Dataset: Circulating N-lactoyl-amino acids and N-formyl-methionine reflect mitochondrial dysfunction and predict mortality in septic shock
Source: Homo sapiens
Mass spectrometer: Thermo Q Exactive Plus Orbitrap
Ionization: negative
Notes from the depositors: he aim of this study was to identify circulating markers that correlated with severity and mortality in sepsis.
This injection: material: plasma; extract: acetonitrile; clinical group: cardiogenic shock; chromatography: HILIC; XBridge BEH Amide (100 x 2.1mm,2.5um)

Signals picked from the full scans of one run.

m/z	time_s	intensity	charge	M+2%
259.013	227	9.5e4	-	-
243.160	227	7.3e4	-	-
328.998	227	6.4e4	-	-
163.840	227	4.5e4	-	-
232.976	228	8.3e5	-	-
208.935	228	7.7e5	-	-
381.133	228	6.1e5	-	-
224.028	228	5.0e5	-	-
137.024	228	3.3e5	-	-
210.932	228	3.1e5	-	-
323.134	228	2.8e5	2	-
207.014	228	2.3e5	-	-
383.129	228	2.2e5	-	-
130.087	228	1.8e5	-	-
236.103	228	1.7e5	-	-
303.002	228	1.4e5	-	-
179.038	228	1.4e5	-	-
325.166	228	1.3e5	-	-
289.189	228	1.2e5	-	-
287.091	228	1.2e5	-	-
309.652	228	1.1e5	-	-
173.093	228	1.0e5	-	-
143.131	228	9.5e4	-	-
158.871	228	9.3e4	-	-
327.163	228	9.3e4	-	-
267.045	228	9.1e4	-	-
226.024	228	8.8e4	-	-
125.900	228	8.0e4	-	-
182.950	228	7.1e4	-	-
168.042	228	5.5e4	-	-
122.033	228	4.8e4	-	-
142.999	228	4.2e4	-	-
194.906	229	8.2e5	-	-
315.042	229	6.5e5	1	-
166.835	229	6.4e5	-	-
160.936	229	6.3e5	-	-
100.023	229	4.2e5	-	-
220.971	229	3.9e5	-	-
343.995	229	3.2e5	-	-
115.015	229	2.6e5	-	-
168.832	229	2.4e5	-	-
431.099	229	2.3e5	-	-
144.013	229	2.1e5	-	-
214.997	229	1.9e5	-	-
238.913	229	1.8e5	-	-
333.022	229	1.7e5	-	-
222.968	229	1.7e5	-	-
195.906	229	1.5e5	-	-
405.105	229	1.5e5	-	-
159.939	229	1.4e5	-	-
242.044	229	1.2e5	-	-
117.929	229	1.1e5	-	-
248.064	229	1.1e5	-	-
227.104	229	9.5e4	-	-
320.102	229	7.2e4	-	-
291.084	229	6.9e4	-	-
398.104	229	6.7e4	-	-
114.935	229	6.5e4	-	-
314.151	229	6.4e4	-	-
277.096	229	4.1e4	-	-
253.093	231	8.2e5	1	-
150.887	231	8.0e5	-	-
152.884	231	7.7e5	-	-
135.895	231	7.3e5	1	34
201.027	231	5.2e5	-	-
336.073	231	4.5e5	-	-
181.072	231	4.4e5	-	-
429.083	231	4.3e5	-	-
262.039	231	4.0e5	-	-
132.900	231	3.5e5	-	-
294.994	231	3.4e5	-	-
174.964	231	3.0e5	-	-
212.840	231	2.9e5	-	-
276.978	231	2.8e5	-	-
154.881	231	2.5e5	-	-
158.021	231	2.5e5	-	-
345.165	231	2.2e5	2	-
181.001	231	2.2e5	-	-
144.103	231	1.9e5	-	-
465.060	231	1.6e5	-	-
261.090	231	1.6e5	-	-
193.072	231	1.6e5	-	-
355.068	231	1.5e5	-	-
371.105	231	1.5e5	-	-
251.095	231	1.4e5	-	-
522.261	231	1.2e5	-	-
166.984	231	1.2e5	-	-
186.077	231	1.2e5	-	-
159.845	231	1.2e5	-	-
161.842	231	1.2e5	-	-
226.817	231	1.1e5	-	-
200.986	231	1.1e5	-	-
176.961	231	1.0e5	-	-
261.001	231	9.5e4	-	-
303.050	231	9.1e4	-	-
187.061	231	8.3e4	-	-
153.869	231	8.2e4	-	-
245.114	231	7.7e4	-	-
293.997	231	7.6e4	-	-
157.037	231	7.4e4	-	-
